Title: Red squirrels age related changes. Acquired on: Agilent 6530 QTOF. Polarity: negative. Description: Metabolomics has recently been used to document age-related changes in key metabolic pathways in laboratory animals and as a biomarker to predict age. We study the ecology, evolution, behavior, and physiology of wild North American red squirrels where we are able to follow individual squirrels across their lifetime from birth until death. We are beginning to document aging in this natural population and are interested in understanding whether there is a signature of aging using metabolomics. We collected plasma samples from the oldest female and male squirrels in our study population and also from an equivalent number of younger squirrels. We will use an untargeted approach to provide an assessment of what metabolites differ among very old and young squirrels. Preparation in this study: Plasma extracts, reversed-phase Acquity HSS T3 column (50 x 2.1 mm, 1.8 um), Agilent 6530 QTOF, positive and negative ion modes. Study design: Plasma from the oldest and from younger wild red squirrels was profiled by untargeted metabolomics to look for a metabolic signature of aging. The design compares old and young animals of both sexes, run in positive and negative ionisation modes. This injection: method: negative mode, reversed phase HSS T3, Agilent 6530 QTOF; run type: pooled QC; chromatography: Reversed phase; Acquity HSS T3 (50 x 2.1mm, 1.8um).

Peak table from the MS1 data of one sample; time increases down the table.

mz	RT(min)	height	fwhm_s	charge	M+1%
235.925	0.28	1.3e3	18	-	-
197.808	0.48	2.9e3	2	-	-
195.811	0.48	2.3e3	3	-	-
199.804	0.48	1.3e3	3	-	-
162.839	0.49	9.5e3	4	-	-
164.836	0.49	3.3e3	3	-	-
386.939	0.51	8.3e3	2	1	37
114.989	0.51	7.7e3	4	-	-
402.916	0.51	6.5e3	4	1	36
278.909	0.51	3.8e3	3	1	18
322.942	0.51	3.7e3	3	-	-
304.914	0.51	3.1e3	3	-	-
418.895	0.51	2.6e3	3	-	-
392.895	0.51	2.4e3	2	-	-
275.957	0.51	2.3e3	2	-	-
252.902	0.51	2.1e3	3	-	-
246.959	0.51	2.0e3	2	-	-
516.896	0.51	2.0e3	2	-	-
324.940	0.51	1.4e3	3	-	-
254.899	0.51	1.4e3	3	-	-
116.987	0.51	1.3e3	3	-	-
356.924	0.51	4.2e3	3	-	-
470.903	0.51	2.6e3	3	-	-
215.868	0.51	2.0e3	3	-	-
172.867	0.51	1.5e3	2	-	-
394.891	0.51	1.5e3	4	-	-
115.990	0.51	1.4e3	3	-	-
340.946	0.52	5.6e3	2	-	-
216.937	0.52	4.7e3	2	-	-
342.944	0.52	1.9e3	2	-	-
218.935	0.52	1.9e3	3	-	-
420.899	0.52	1.8e3	2	-	-
378.918	0.53	8.5e3	3	-	-
310.931	0.53	6.8e3	2	-	-
242.943	0.53	6.7e3	3	-	-
556.877	0.53	2.2e3	2	-	-
764.848	0.53	2.1e3	2	-	-
494.909	0.53	1.4e3	2	-	-
770.864	0.54	7.7e3	3	-	-
582.880	0.54	7.4e3	3	1	14
